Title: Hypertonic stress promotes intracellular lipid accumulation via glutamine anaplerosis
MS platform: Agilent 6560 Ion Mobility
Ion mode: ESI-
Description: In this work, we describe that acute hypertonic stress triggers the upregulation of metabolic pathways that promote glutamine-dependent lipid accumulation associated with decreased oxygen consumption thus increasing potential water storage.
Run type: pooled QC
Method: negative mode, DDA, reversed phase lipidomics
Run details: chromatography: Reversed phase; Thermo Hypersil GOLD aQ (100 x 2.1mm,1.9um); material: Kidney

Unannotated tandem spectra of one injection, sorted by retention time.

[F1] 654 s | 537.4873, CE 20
mass = [537.4855, 353.0106, 332.9931, 476.3326, 395.0041, 313.9850, 388.0261, 321.0589, 361.9948, 436.9887, 488.6619, 174.8069, 370.9923, 329.9654]
y = [1.00, 0.25, 0.22, 0.21, 0.18, 0.17, 0.15, 0.15, 0.15, 0.14, 0.14, 0.14, 0.11, 0.09]

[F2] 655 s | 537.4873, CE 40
mass = [519.4806, 306.9780, 475.4873, 190.9878, 537.4809, 355.9927, 183.0089, 111.0079, 212.9971, 520.4815, 192.0120, 476.4932, 491.4785, 273.0237]
y = [1.00, 0.61, 0.51, 0.47, 0.41, 0.40, 0.37, 0.32, 0.31, 0.28, 0.26, 0.23, 0.22, 0.22]

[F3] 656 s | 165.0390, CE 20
mass = [149.0071, 116.9957, 132.1328, 152.8530, 155.0097, 132.8629, 115.9442, 146.0361, 152.0245, 140.8192, 121.1450, 127.0039, 157.8623]
y = [1.00, 0.70, 0.06, 0.06, 0.05, 0.05, 0.05, 0.05, 0.04, 0.04, 0.04, 0.03, 0.03]

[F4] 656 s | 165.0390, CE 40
mass = [125.0213, 135.1469, 138.0603, 122.1516, 158.9694, 155.8421, 115.0587]
y = [1.00, 0.79, 0.49, 0.38, 0.35, 0.30, 0.30]

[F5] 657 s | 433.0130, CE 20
mass = [243.0040, 374.9817, 289.0267, 364.1176, 309.0316, 328.9975, 124.9832, 393.0439, 239.9357, 288.9795, 412.8748, 104.9925, 317.3247, 291.1255]
y = [1.00, 0.95, 0.89, 0.86, 0.84, 0.84, 0.65, 0.61, 0.50, 0.48, 0.36, 0.30, 0.30, 0.28]

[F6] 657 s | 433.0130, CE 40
mass = [240.9872, 116.9953, 222.9973, 130.9922, 142.9931, 208.9965, 388.0710, 161.0051, 237.0145, 248.0058, 268.9850, 190.7889, 278.0214, 172.2188]
y = [1.00, 0.67, 0.58, 0.51, 0.48, 0.43, 0.43, 0.42, 0.35, 0.31, 0.31, 0.29, 0.25, 0.21]

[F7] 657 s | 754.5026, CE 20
mass = [303.1855, 140.0119, 273.2199, 673.9816, 317.2108, 567.9719, 576.0016, 340.0215, 530.9993, 255.2338, 282.9796, 436.2841, 343.0385, 321.0039]
y = [1.00, 1.00, 0.98, 0.92, 0.85, 0.75, 0.75, 0.75, 0.73, 0.72, 0.72, 0.70, 0.69, 0.66]

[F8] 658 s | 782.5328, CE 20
mass = [162.9841, 519.0436, 764.5287, 470.0047, 683.5287, 319.2301, 430.9776, 260.9962, 350.0240, 562.0367, 722.9941, 614.9540, 613.0041, 380.9968]
y = [1.00, 0.67, 0.67, 0.62, 0.55, 0.53, 0.53, 0.52, 0.51, 0.48, 0.48, 0.45, 0.43, 0.41]

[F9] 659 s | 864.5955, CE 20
mass = [295.2285, 508.3425, 804.5734, 786.5576, 152.9955, 465.9901, 800.5809, 864.5836, 787.5751, 299.0422, 295.2648, 200.1385, 458.9817, 805.5890]
y = [1.00, 0.62, 0.62, 0.62, 0.55, 0.54, 0.52, 0.49, 0.48, 0.47, 0.43, 0.40, 0.34, 0.32]

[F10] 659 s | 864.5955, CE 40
mass = [283.2639, 295.2263, 279.2353, 284.2665, 168.0404, 211.0122, 506.0191, 306.2520, 224.0667, 761.0428, 728.1536, 313.2333, 578.5188, 328.9812]
y = [1.00, 0.76, 0.45, 0.26, 0.24, 0.24, 0.21, 0.21, 0.21, 0.20, 0.20, 0.19, 0.19, 0.19]

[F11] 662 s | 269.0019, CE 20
mass = [109.0679, 228.9848, 108.9877, 155.8680, 214.7546, 182.0833, 168.1593, 229.0771, 109.1074, 212.1441, 170.8025, 245.2023, 197.1739, 139.9952]
y = [1.00, 0.69, 0.68, 0.20, 0.14, 0.13, 0.12, 0.09, 0.08, 0.08, 0.07, 0.07, 0.06, 0.06]

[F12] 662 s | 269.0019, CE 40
mass = [221.0033, 104.9461, 107.9195, 102.9011, 259.2535, 241.9953, 223.1833, 222.9842, 211.1579, 103.9761, 161.9819, 224.9562, 262.0831, 114.9356]
y = [1.00, 0.26, 0.12, 0.10, 0.09, 0.09, 0.08, 0.08, 0.07, 0.07, 0.07, 0.06, 0.06, 0.06]

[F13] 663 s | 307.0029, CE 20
mass = [191.0111, 175.0189, 226.9905, 116.9903, 216.9873, 108.9902, 152.9990, 266.9896, 278.7288, 154.8193, 221.9057, 265.8162, 197.9820, 193.0095]
y = [1.00, 0.76, 0.70, 0.59, 0.47, 0.25, 0.24, 0.23, 0.08, 0.07, 0.06, 0.06, 0.06, 0.06]

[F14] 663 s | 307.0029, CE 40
mass = [176.9944, 149.0726, 187.8092, 216.8592, 257.7889, 176.1555, 262.7472, 135.0984, 228.8665, 220.2565, 253.2760, 114.0614, 151.9045, 270.0330]
y = [1.00, 0.35, 0.31, 0.19, 0.09, 0.07, 0.06, 0.06, 0.06, 0.05, 0.05, 0.05, 0.05, 0.04]

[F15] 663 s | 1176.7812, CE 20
mass = [1176.7762, 595.0098, 788.0283, 523.4581, 644.0646, 1113.0957, 1111.0282, 473.0160, 897.2394, 947.1011, 1159.1476, 1009.1334, 1073.0870, 1053.1045]
y = [1.00, 0.10, 0.09, 0.09, 0.09, 0.08, 0.07, 0.06, 0.06, 0.06, 0.05, 0.04, 0.03, 0.03]

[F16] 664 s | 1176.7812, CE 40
mass = [1176.7812, 958.6049, 278.1834, 522.2750, 268.9786, 740.4442, 289.7016, 213.0907, 773.9890, 387.2108, 374.9762, 739.4364, 909.0195, 634.9803]
y = [1.00, 0.60, 0.23, 0.22, 0.21, 0.20, 0.19, 0.18, 0.18, 0.16, 0.15, 0.14, 0.13, 0.12]

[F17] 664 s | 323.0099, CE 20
mass = [179.0312, 142.9887, 274.9879, 216.9915, 133.1077, 257.7945, 165.0450, 121.9845, 220.0245, 184.2002, 112.0461, 128.0522, 181.8488, 168.1051]
y = [1.00, 0.72, 0.67, 0.62, 0.33, 0.23, 0.16, 0.15, 0.13, 0.11, 0.10, 0.10, 0.10, 0.09]

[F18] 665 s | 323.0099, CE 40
mass = [128.9956, 159.0036, 145.0109, 108.9893, 155.0137, 197.0043, 174.9908, 183.0132, 148.0476, 104.0119, 119.9388, 278.1950, 235.8958, 186.9902]
y = [1.00, 0.97, 0.76, 0.53, 0.51, 0.41, 0.32, 0.28, 0.17, 0.11, 0.10, 0.09, 0.09, 0.08]

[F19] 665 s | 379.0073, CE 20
mass = [275.0105, 252.9846, 333.2349, 250.9908, 140.9915, 338.9826, 306.0285, 230.9862, 253.1237, 210.9965, 211.0285, 192.8112, 216.7773, 111.0040]
y = [1.00, 0.74, 0.71, 0.60, 0.45, 0.41, 0.35, 0.25, 0.23, 0.22, 0.21, 0.21, 0.16, 0.11]

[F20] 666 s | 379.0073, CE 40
mass = [167.0495, 146.9858, 167.0080, 118.9932, 243.0218, 156.9868, 234.9985, 166.9884, 192.8691, 146.9958, 263.8472, 224.1452, 326.2924, 202.2015]
y = [1.00, 0.85, 0.64, 0.61, 0.54, 0.44, 0.39, 0.38, 0.32, 0.30, 0.25, 0.14, 0.13, 0.12]

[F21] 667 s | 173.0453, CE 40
mass = [137.9589, 134.9852, 153.0508, 128.0706, 171.0525, 170.1715, 132.8208, 144.9416, 122.9502, 166.8544, 138.8909, 169.8225, 129.8802, 126.0302]
y = [1.00, 0.64, 0.64, 0.49, 0.49, 0.49, 0.44, 0.39, 0.39, 0.39, 0.34, 0.30, 0.25, 0.25]

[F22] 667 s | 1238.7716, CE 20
mass = [473.2879, 1201.0227, 344.0236, 168.9898, 746.5025, 745.4894, 129.0526, 612.9764, 653.0073, 687.3100, 743.4875, 511.2702, 454.0454, 1221.1068]
y = [1.00, 0.97, 0.91, 0.86, 0.83, 0.81, 0.69, 0.64, 0.52, 0.51, 0.48, 0.47, 0.46, 0.45]

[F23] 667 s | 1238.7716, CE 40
mass = [745.5038, 746.9788, 955.0901, 401.0016, 253.2113, 360.0080, 917.0551, 733.0417, 959.0837, 725.9959, 1095.0953, 175.0985, 447.0013, 1201.3478]
y = [1.00, 0.85, 0.78, 0.78, 0.77, 0.54, 0.52, 0.49, 0.45, 0.44, 0.43, 0.40, 0.39, 0.38]

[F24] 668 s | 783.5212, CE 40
mass = [253.2167, 319.2638, 281.2480, 305.2533, 279.2352, 193.1218, 355.1520, 464.9750, 469.9645, 293.2444, 265.2214, 507.4429, 473.0435, 339.1421]
y = [1.00, 0.77, 0.48, 0.34, 0.26, 0.22, 0.22, 0.21, 0.21, 0.20, 0.20, 0.18, 0.18, 0.17]

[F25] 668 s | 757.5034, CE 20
mass = [757.5045, 293.2505, 253.2130, 503.2855, 254.2184, 255.1925, 195.0631, 434.2320, 615.0146, 413.2206, 305.2487, 475.2359, 109.0682, 317.2002]
y = [1.00, 0.28, 0.22, 0.14, 0.14, 0.12, 0.10, 0.10, 0.10, 0.09, 0.09, 0.09, 0.09, 0.09]

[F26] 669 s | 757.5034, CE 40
mass = [253.2184, 293.2468, 265.2172, 267.2338, 227.1958, 143.0276, 173.0421, 293.9897, 358.9733, 119.0125, 251.2008, 638.4852, 295.2644, 297.1300]
y = [1.00, 0.82, 0.60, 0.56, 0.36, 0.36, 0.35, 0.33, 0.31, 0.30, 0.29, 0.27, 0.27, 0.26]

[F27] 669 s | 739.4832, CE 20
mass = [301.2180, 320.2343, 437.2843, 436.2793, 447.0312, 675.4417, 115.0401, 116.0435, 596.0632, 495.4056, 659.0082, 297.2773, 721.5889, 298.2919]
y = [1.00, 0.87, 0.67, 0.66, 0.41, 0.39, 0.37, 0.36, 0.35, 0.33, 0.32, 0.29, 0.29, 0.29]

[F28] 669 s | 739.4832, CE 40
mass = [115.0388, 511.2592, 197.0820, 116.0419, 456.0002, 359.0104, 281.2427, 437.2874, 656.7561, 450.9726, 259.1058, 565.5197, 456.9728, 624.5786]
y = [1.00, 0.68, 0.56, 0.52, 0.41, 0.40, 0.38, 0.38, 0.37, 0.36, 0.33, 0.32, 0.31, 0.30]

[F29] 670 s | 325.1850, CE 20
mass = [325.1815, 183.0157, 281.2070, 289.7597, 132.9451, 214.7559, 134.8722, 288.7959, 208.2579, 217.0692, 254.8500, 255.7110, 183.0745, 109.0275]
y = [1.00, 0.19, 0.18, 0.02, 0.01, 0.01, 0.01, 0.01, 0.01, 0.01, 0.01, 0.01, 0.01, 0.01]

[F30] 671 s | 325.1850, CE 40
mass = [183.0103, 191.9967, 231.0860, 119.0521, 279.7342, 111.9769, 227.0731]
y = [1.00, 0.36, 0.19, 0.16, 0.06, 0.02, 0.02]

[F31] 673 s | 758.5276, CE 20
mass = [758.5165, 321.2481, 712.5411, 740.5175, 255.2333, 210.9924, 430.0621, 253.2162, 295.2237, 195.0975, 616.0284, 173.0462, 292.2396, 551.4800]
y = [1.00, 0.51, 0.43, 0.35, 0.30, 0.21, 0.20, 0.19, 0.16, 0.16, 0.15, 0.15, 0.15, 0.13]

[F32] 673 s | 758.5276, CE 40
mass = [295.2280, 279.2296, 293.2504, 110.9850, 281.2603, 282.2535, 267.2347, 461.9735, 253.9941, 300.0143, 254.2199, 170.1615, 255.2351, 294.2461]
y = [1.00, 0.49, 0.48, 0.37, 0.35, 0.33, 0.30, 0.30, 0.30, 0.30, 0.24, 0.24, 0.22, 0.21]

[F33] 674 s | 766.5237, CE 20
mass = [766.5264, 347.2525, 137.0624, 205.0104, 381.3359, 255.2345, 692.6295, 703.6074, 536.0191, 748.5673, 145.0477, 320.2269, 501.0281, 254.2234]
y = [1.00, 0.36, 0.34, 0.21, 0.21, 0.17, 0.13, 0.13, 0.11, 0.11, 0.11, 0.11, 0.10, 0.10]

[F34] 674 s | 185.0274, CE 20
mass = [133.9894, 123.0042, 166.9172, 180.2115]
y = [1.00, 0.66, 0.41, 0.41]

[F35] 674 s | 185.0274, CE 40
mass = [101.9265, 182.0035, 160.8158, 137.0084, 142.9843, 128.9429]
y = [1.00, 0.99, 0.56, 0.50, 0.44, 0.36]

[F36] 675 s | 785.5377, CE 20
mass = [785.5303, 281.2481, 293.2463, 120.9934, 115.0397, 113.0598, 308.2675, 279.2295, 281.2235, 282.2505, 320.9773, 685.4196, 706.0346, 195.1016]
y = [1.00, 0.49, 0.49, 0.19, 0.18, 0.18, 0.16, 0.13, 0.13, 0.12, 0.12, 0.11, 0.11, 0.10]

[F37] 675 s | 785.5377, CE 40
mass = [281.2494, 293.2472, 120.9964, 121.0291, 275.0099, 320.2598, 125.0957, 253.2126, 461.9952, 277.2112, 204.9922, 279.2187, 185.0185, 453.0158]
y = [1.00, 0.80, 0.20, 0.19, 0.17, 0.15, 0.13, 0.13, 0.13, 0.11, 0.11, 0.11, 0.10, 0.09]

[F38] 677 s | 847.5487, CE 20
mass = [847.5528, 329.2546, 307.2617, 702.9703, 787.5709, 253.2151, 111.0439, 801.6819, 751.3983, 113.0613, 588.5108, 112.9818, 445.9754, 533.0264]
y = [1.00, 0.47, 0.39, 0.25, 0.23, 0.23, 0.16, 0.14, 0.14, 0.13, 0.10, 0.10, 0.10, 0.09]

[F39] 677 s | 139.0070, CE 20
mass = [119.0078, 131.1595, 135.0135, 103.9442, 130.9044]
y = [1.00, 0.73, 0.51, 0.50, 0.50]

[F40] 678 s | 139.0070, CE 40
mass = [111.4797, 128.6864, 109.3833, 120.3008, 104.1287, 126.8120]
y = [1.00, 0.77, 0.69, 0.62, 0.47, 0.39]

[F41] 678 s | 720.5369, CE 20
mass = [660.5159, 301.2127, 222.9968, 253.2205, 620.0550, 222.0150, 633.5825, 482.2640, 557.0246, 584.9854, 513.0077, 627.0332, 257.2215, 700.9966]
y = [1.00, 0.08, 0.05, 0.04, 0.04, 0.03, 0.03, 0.03, 0.03, 0.03, 0.02, 0.02, 0.02, 0.02]

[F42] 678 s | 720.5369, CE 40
mass = [660.5177, 168.0422, 122.9858, 169.0453, 602.0681, 281.2455, 112.9837, 376.9962, 352.9800, 422.2828, 257.2370, 255.2332, 256.2376, 433.0038]
y = [1.00, 0.43, 0.30, 0.30, 0.22, 0.14, 0.12, 0.11, 0.11, 0.09, 0.09, 0.08, 0.08, 0.08]

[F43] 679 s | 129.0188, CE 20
mass = [110.4228, 109.2346, 121.6975, 107.5190, 103.1941, 107.1984, 109.1946, 115.0848, 122.9753]
y = [1.00, 0.26, 0.21, 0.21, 0.16, 0.15, 0.13, 0.10, 0.10]

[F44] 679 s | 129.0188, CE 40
mass = [105.1105, 110.0767, 119.8474, 120.1103, 126.0614]
y = [1.00, 0.19, 0.12, 0.09, 0.09]

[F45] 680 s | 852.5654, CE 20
mass = [255.2321, 664.4206, 171.1014, 125.0951, 662.4399, 792.5436, 480.3090, 201.1151, 634.4083, 199.1366, 812.1717, 605.3466, 583.0080, 172.1036]
y = [1.00, 0.43, 0.39, 0.24, 0.24, 0.23, 0.22, 0.20, 0.18, 0.18, 0.17, 0.16, 0.14, 0.14]

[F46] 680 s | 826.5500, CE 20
mass = [766.5308, 303.2340, 765.5279, 478.2881, 253.2158, 767.5328, 329.2469, 304.2375, 648.9895, 557.0192, 561.0120, 806.0764, 273.1732, 445.1961]
y = [1.00, 0.22, 0.19, 0.15, 0.14, 0.14, 0.12, 0.11, 0.10, 0.10, 0.08, 0.08, 0.07, 0.07]

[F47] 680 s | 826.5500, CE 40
mass = [304.2368, 303.2316, 253.2175, 254.2195, 250.9930, 285.2607, 330.2462, 580.4221, 261.2077, 227.0484, 177.0896, 152.9917, 441.0001, 283.2564]
y = [1.00, 0.72, 0.68, 0.54, 0.31, 0.30, 0.29, 0.24, 0.22, 0.20, 0.20, 0.19, 0.18, 0.14]

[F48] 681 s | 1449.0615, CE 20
mass = [745.5494, 685.5272, 1449.0679, 745.5024, 1431.1042, 746.5483, 659.5233, 719.5361, 569.0831, 1429.1963, 748.5034, 1383.1295, 826.3055, 1389.0393]
y = [1.00, 0.44, 0.23, 0.22, 0.14, 0.11, 0.10, 0.10, 0.07, 0.06, 0.06, 0.06, 0.05, 0.05]

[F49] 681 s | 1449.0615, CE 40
mass = [685.5282, 686.5362, 745.5056, 659.5208, 688.4921, 719.5311, 812.9355, 745.5423, 872.8729, 688.5386, 963.9786, 748.5122, 746.5230, 155.0701]
y = [1.00, 0.54, 0.32, 0.29, 0.23, 0.18, 0.17, 0.15, 0.13, 0.12, 0.12, 0.11, 0.11, 0.11]

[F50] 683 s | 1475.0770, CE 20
mass = [745.5497, 685.5312, 1475.0746, 746.5505, 771.5186, 714.5099, 927.0216, 152.9953, 474.9686, 230.9885, 686.5314, 951.5725, 570.0301, 1382.0785]
y = [1.00, 0.36, 0.28, 0.24, 0.22, 0.13, 0.09, 0.08, 0.08, 0.07, 0.07, 0.07, 0.06, 0.06]

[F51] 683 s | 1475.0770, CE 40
mass = [685.5276, 745.5453, 686.5298, 714.5082, 771.5181, 253.2164, 731.7711, 773.5270, 286.9938, 746.4985, 686.6876, 747.5552, 487.9833, 1183.6422]
y = [1.00, 0.22, 0.15, 0.13, 0.13, 0.11, 0.08, 0.08, 0.07, 0.06, 0.06, 0.06, 0.06, 0.05]

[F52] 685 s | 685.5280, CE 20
mass = [253.2171, 685.5292, 412.0131, 192.9953, 135.0240, 139.0050, 665.0723, 367.0124, 111.0217, 449.0572, 414.9943, 336.9880, 490.1402, 468.9788]
y = [1.00, 0.36, 0.21, 0.18, 0.17, 0.16, 0.15, 0.15, 0.14, 0.14, 0.13, 0.13, 0.13, 0.12]

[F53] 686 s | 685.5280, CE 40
mass = [253.2162, 216.9937, 309.0146, 196.0336, 126.0305, 374.9859, 451.0123, 349.0982, 361.9836, 403.0432, 420.9931, 161.0013, 249.0168, 446.9955]
y = [1.00, 0.18, 0.17, 0.14, 0.13, 0.13, 0.12, 0.10, 0.08, 0.08, 0.08, 0.07, 0.07, 0.06]

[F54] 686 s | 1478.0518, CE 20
mass = [774.5281, 748.5136, 714.5037, 1478.0403, 688.4882, 1418.0209, 686.5262, 747.5548, 772.5208, 1053.1112, 1460.1252, 805.9357, 687.5343, 1117.0742]
y = [1.00, 0.76, 0.32, 0.27, 0.26, 0.24, 0.11, 0.11, 0.10, 0.10, 0.10, 0.09, 0.08, 0.07]

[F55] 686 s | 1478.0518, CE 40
mass = [714.5059, 688.4890, 748.5181, 774.5306, 253.2146, 688.5399, 129.0175, 631.3459, 1408.9750, 1454.9250, 1241.7484, 772.5201, 529.3048, 749.9771]
y = [1.00, 0.81, 0.22, 0.20, 0.16, 0.12, 0.11, 0.11, 0.10, 0.10, 0.09, 0.08, 0.06, 0.06]

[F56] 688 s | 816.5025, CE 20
mass = [443.9496, 112.9840, 729.5422, 111.0817, 709.0014, 241.0074, 652.0406, 797.9800, 454.9701, 491.0058, 552.9904, 345.0423, 155.0757, 334.9987]
y = [1.00, 0.85, 0.78, 0.71, 0.60, 0.59, 0.56, 0.55, 0.51, 0.42, 0.41, 0.39, 0.38, 0.36]

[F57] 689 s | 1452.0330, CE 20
mass = [748.5136, 688.4957, 1452.0271, 686.5292, 587.0394, 722.5366, 562.3847, 749.5162, 1389.9740, 746.5563, 747.5505, 772.5176, 661.5276, 375.9720]
y = [1.00, 0.50, 0.22, 0.13, 0.13, 0.11, 0.10, 0.09, 0.08, 0.08, 0.08, 0.07, 0.07, 0.06]

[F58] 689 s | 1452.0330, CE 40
mass = [688.4904, 253.2202, 689.4903, 227.1966, 748.5175, 211.2531, 220.0249, 253.1954, 381.0117, 719.2357, 1147.0665, 686.4812, 1049.0042, 689.5309]
y = [1.00, 0.26, 0.16, 0.12, 0.10, 0.09, 0.09, 0.08, 0.08, 0.08, 0.06, 0.06, 0.05, 0.05]

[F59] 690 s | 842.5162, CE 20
mass = [112.9868, 165.0286, 108.0757, 168.0390, 622.9852, 296.2691, 803.0392, 567.0367, 475.3131, 595.7279, 708.9808, 639.0003, 395.0159, 485.0432]
y = [1.00, 0.73, 0.58, 0.50, 0.47, 0.45, 0.45, 0.42, 0.39, 0.35, 0.33, 0.33, 0.32, 0.30]

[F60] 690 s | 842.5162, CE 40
mass = [301.0044, 494.0000, 696.0087, 253.2125, 208.0329, 462.9779, 488.9974, 279.2319, 405.2750, 446.9807, 207.0033, 561.5520, 557.4805, 552.9847]
y = [1.00, 0.73, 0.69, 0.66, 0.65, 0.60, 0.58, 0.57, 0.55, 0.40, 0.39, 0.36, 0.36, 0.34]
